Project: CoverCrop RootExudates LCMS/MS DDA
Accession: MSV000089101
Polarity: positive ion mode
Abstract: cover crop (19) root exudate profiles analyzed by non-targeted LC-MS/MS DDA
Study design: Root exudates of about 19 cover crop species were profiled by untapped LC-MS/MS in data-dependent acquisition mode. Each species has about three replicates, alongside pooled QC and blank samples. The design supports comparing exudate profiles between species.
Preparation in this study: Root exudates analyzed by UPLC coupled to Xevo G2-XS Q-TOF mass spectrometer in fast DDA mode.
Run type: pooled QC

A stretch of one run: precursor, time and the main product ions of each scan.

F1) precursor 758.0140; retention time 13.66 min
{95.055(0.03),97.067(0.04),101.061(0.03),117.096(0.03),177.166(0.03),189.168(0.03),237.174(0.07),355.068(0.03),428.216(0.03),433.388(0.03),473.143(0.06),500.452(0.03),615.721(0.05),629.032(0.04),671.359(0.05),698.542(0.07),717.510(0.03),758.015(1.00)}

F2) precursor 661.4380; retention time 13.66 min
{179.174(0.45),231.168(0.34),235.160(0.28),267.273(0.86),284.165(0.28),316.228(1.00),327.165(0.35),389.277(0.28),459.381(0.31),489.347(0.31),495.281(0.34),513.310(0.28),538.934(0.35),539.098(0.32),580.556(0.57),588.295(0.62),606.309(0.37),621.425(0.29)}

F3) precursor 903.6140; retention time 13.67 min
{79.068(0.06),108.084(0.07),135.057(0.04),175.134(0.05),231.158(0.05),269.712(0.05),291.220(0.04),292.083(0.04),335.234(0.04),473.336(0.04),510.454(0.05),543.008(0.04),597.744(0.04),597.940(0.05),658.504(0.04),851.416(0.05),863.558(0.10),903.609(1.00)}

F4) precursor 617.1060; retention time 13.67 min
{163.122(0.79),163.148(0.45),177.111(0.62),225.056(0.43),241.201(0.77),283.048(0.43),310.156(0.49),331.247(0.51),341.331(0.43),357.071(0.47),359.075(1.00),360.072(0.43),378.283(0.51),399.693(0.64),411.222(0.68),458.490(0.70),576.438(0.45),594.992(0.66)}

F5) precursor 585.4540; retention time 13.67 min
{117.086(0.30),159.126(0.80),162.063(0.34),165.054(0.41),167.112(0.30),309.200(0.34),313.278(0.34),387.244(0.37),412.159(0.32),441.397(0.83),448.291(0.58),460.235(1.00),486.397(0.83),509.414(0.34),549.424(0.41)}

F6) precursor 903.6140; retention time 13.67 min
{117.091(0.04),175.126(0.04),265.118(0.08),276.145(0.04),278.076(0.05),299.235(0.04),329.214(0.05),465.877(0.04),527.411(0.06),647.644(0.05),676.486(0.05),677.365(0.04),756.682(0.05),757.720(0.04),841.655(0.05),885.634(0.07),886.572(0.03),903.611(1.00)}

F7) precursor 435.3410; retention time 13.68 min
{85.016(0.29),89.065(0.52),95.085(0.39),96.048(0.57),123.124(0.35),125.141(0.29),136.119(0.36),137.143(0.33),149.020(0.37),167.186(1.00),175.151(0.28),177.162(0.31),247.257(0.36),262.271(0.67),283.210(0.35),285.230(0.48),326.344(0.72),435.341(0.46)}

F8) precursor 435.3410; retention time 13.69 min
{111.114(0.51),116.055(0.29),125.138(0.24),137.130(0.77),140.156(0.27),151.148(0.44),153.069(0.33),163.146(0.45),177.176(0.33),207.117(0.30),235.247(0.28),251.197(1.00),289.298(0.48),312.334(0.30),385.375(0.30),389.180(0.51),394.407(0.36),418.044(0.29)}

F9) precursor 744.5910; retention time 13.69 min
{101.058(0.09),117.095(0.06),153.125(0.43),153.133(0.30),171.139(1.00),188.128(0.06),217.144(0.10),277.204(0.06),323.268(0.22),341.268(0.25),358.060(0.09),431.092(0.11),497.285(0.07),511.397(0.09),591.472(0.07),604.531(0.08),691.580(0.09),744.594(0.38)}

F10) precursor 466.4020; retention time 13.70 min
{83.090(0.21),86.059(0.12),96.043(0.06),100.113(0.12),114.055(1.00),114.061(0.41),115.038(0.26),158.106(0.06),168.139(0.07),168.147(0.08),191.103(0.14),196.134(0.95),210.150(0.09),230.149(0.11),423.308(0.06),425.362(0.08),426.387(0.12),435.385(0.08)}

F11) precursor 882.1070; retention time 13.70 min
{117.059(0.04),117.097(0.04),236.166(0.03),333.278(0.03),449.346(0.04),505.337(0.03),580.392(0.05),602.521(0.03),654.466(0.07),694.790(0.04),735.452(0.04),781.221(0.03),848.623(0.03),853.156(0.04),873.073(0.04),882.108(1.00)}

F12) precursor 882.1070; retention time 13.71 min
{138.100(0.03),171.182(0.04),230.155(0.02),233.179(0.03),287.211(0.02),537.939(0.03),605.528(0.04),661.471(0.08),671.620(0.05),742.390(0.03),783.384(0.02),837.547(0.03),845.504(0.03),850.593(0.03),854.831(0.03),856.118(0.03),865.090(0.03),882.102(1.00)}

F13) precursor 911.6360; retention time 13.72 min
{116.075(0.02),149.134(0.05),231.172(0.03),467.700(0.04),487.429(0.03),538.392(0.02),566.321(0.03),573.510(0.02),591.853(0.03),642.564(0.03),665.513(0.03),677.534(0.03),714.562(0.05),750.010(0.03),814.689(0.03),871.726(0.03),894.873(0.04),911.626(1.00)}

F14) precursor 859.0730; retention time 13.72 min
{100.111(0.58),116.074(0.53),117.094(0.50),355.074(0.50),377.233(0.68),423.165(0.89),423.370(0.50),424.303(0.47),425.265(0.47),464.281(0.50),481.268(1.00),491.327(0.50),515.421(0.58),565.964(0.50),682.562(0.53),691.317(0.74),694.557(0.50),827.544(0.53)}

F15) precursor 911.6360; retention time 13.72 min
{175.139(0.37),247.178(0.75),350.248(0.44),370.379(0.40),559.379(0.65),573.366(0.62),639.440(0.40),702.509(0.42),703.409(1.00),703.517(0.37),797.586(0.58),812.531(0.44),870.924(0.46),894.258(0.50)}

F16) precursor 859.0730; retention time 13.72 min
{115.081(0.47),177.112(0.51),186.120(0.58),197.149(0.77),247.146(0.47),291.233(0.93),302.708(0.72),441.278(1.00),447.376(0.47),547.387(0.98),586.394(0.63),605.578(0.70),748.735(0.60),758.148(0.47),770.306(0.49),801.565(0.53),825.557(0.44),859.071(0.44)}

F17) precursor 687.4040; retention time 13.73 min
{133.084(1.00),177.109(0.29),177.169(0.30),185.998(0.32),428.229(0.33),459.281(0.37),478.158(0.42),508.843(0.33),546.446(0.38),594.078(0.27),627.496(0.30),642.511(0.28),651.630(0.85),660.543(0.46),669.343(0.27),669.521(0.48),670.577(0.25),684.435(0.28)}

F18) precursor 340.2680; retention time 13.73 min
{93.030(0.41),105.033(0.27),123.077(0.32),125.015(0.27),128.074(0.56),132.091(0.30),145.103(0.36),152.949(0.30),163.106(0.36),228.078(0.55),240.169(0.30),243.098(0.36),258.100(0.61),260.729(0.42),269.189(0.30),299.089(0.29),311.181(1.00),324.041(0.39)}

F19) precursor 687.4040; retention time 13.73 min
{157.106(0.42),203.135(0.31),247.150(0.31),265.108(0.37),279.091(0.48),283.136(0.28),293.204(0.51),311.293(0.34),321.172(0.30),399.034(0.49),428.053(0.37),503.299(1.00),509.942(0.51),526.799(0.30),556.487(0.97),565.864(0.80),591.367(0.39),659.406(0.31)}

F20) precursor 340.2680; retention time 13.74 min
{105.067(0.31),149.131(0.28),228.101(0.32),248.135(0.28),256.121(0.29),268.110(0.34),272.111(0.48),284.150(0.32),284.224(0.38),297.169(1.00),323.091(0.37)}

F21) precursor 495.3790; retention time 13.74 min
{83.049(0.40),89.062(0.40),100.110(0.63),121.115(0.34),180.141(0.44),225.136(0.66),242.219(0.34),283.179(0.40),300.085(0.42),311.299(0.58),327.208(0.39),391.178(0.31),405.357(0.48),423.168(0.31),439.212(1.00),440.170(0.31),455.346(0.39),455.383(0.35)}

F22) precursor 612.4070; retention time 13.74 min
{133.083(0.26),173.124(0.45),184.003(0.41),203.145(0.29),233.167(0.31),237.166(1.00),247.041(0.41),321.201(0.28),328.176(0.30),344.717(0.53),367.357(0.41),387.242(0.32),415.267(0.38),429.288(0.65),445.282(0.40),520.363(0.29),556.310(0.56),595.399(0.34)}

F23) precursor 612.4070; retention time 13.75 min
{109.110(0.68),131.073(0.47),137.131(0.77),183.067(0.77),321.281(0.45),331.210(0.45),354.316(0.49),371.251(0.83),434.686(0.58),487.345(0.55),500.234(0.92),500.267(0.45),505.352(0.79),514.471(0.43),525.352(0.62),556.303(0.89),571.464(0.96),575.464(1.00)}

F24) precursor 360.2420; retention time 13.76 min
{88.021(0.43),107.056(0.38),120.092(1.00),123.069(0.38),204.102(0.43),248.967(0.55),268.296(0.72),342.270(0.38)}

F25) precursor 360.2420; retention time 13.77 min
{175.056(0.67),233.193(1.00),237.058(0.67),263.177(0.89),265.265(0.74),268.300(0.67),277.193(0.67),319.063(0.67)}

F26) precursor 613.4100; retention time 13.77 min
{73.028(0.62),89.063(0.71),114.990(0.62),133.084(1.00),177.110(0.30),185.115(0.26),199.156(0.32),215.139(0.27),262.161(0.39),295.241(0.27),296.219(0.37),379.255(0.50),415.262(0.44),438.295(0.42),445.436(0.30),546.323(0.36),563.368(0.27),613.415(0.33)}

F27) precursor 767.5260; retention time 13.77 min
{123.081(0.01),273.229(0.02),323.192(0.02),355.264(0.01),380.338(0.01),385.387(0.02),447.298(0.01),455.330(0.01),455.347(0.01),513.347(0.01),524.414(0.01),579.538(0.02),595.519(0.02),689.380(0.01),705.487(0.02),739.559(0.02),750.335(0.01),767.534(1.00)}

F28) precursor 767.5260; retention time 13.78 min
{118.098(0.02),119.094(0.03),125.086(0.02),169.125(0.02),169.193(0.01),189.120(0.02),217.177(0.02),324.212(0.02),359.231(0.02),370.380(0.02),397.142(0.03),401.196(0.01),481.313(0.02),481.328(0.03),536.437(0.03),749.685(0.02),763.463(0.02),767.529(1.00)}

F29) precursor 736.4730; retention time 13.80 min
{166.067(0.80),166.126(0.41),299.143(0.50),299.218(0.48),337.248(0.82),487.355(0.55),526.456(1.00),559.427(0.57),565.344(0.45),568.483(0.57),577.529(0.43),579.417(0.41),631.583(0.70),658.629(0.55),667.501(0.64),673.586(0.45),691.624(0.41),695.538(0.48)}

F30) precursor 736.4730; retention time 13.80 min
{74.097(0.12),153.056(0.16),163.078(0.11),177.136(0.31),279.097(0.21),285.279(0.18),315.665(0.11),370.350(0.12),371.248(0.13),602.531(0.18),609.373(0.15),610.825(0.14),654.914(0.12),686.944(0.16),734.428(0.13),736.470(1.00)}
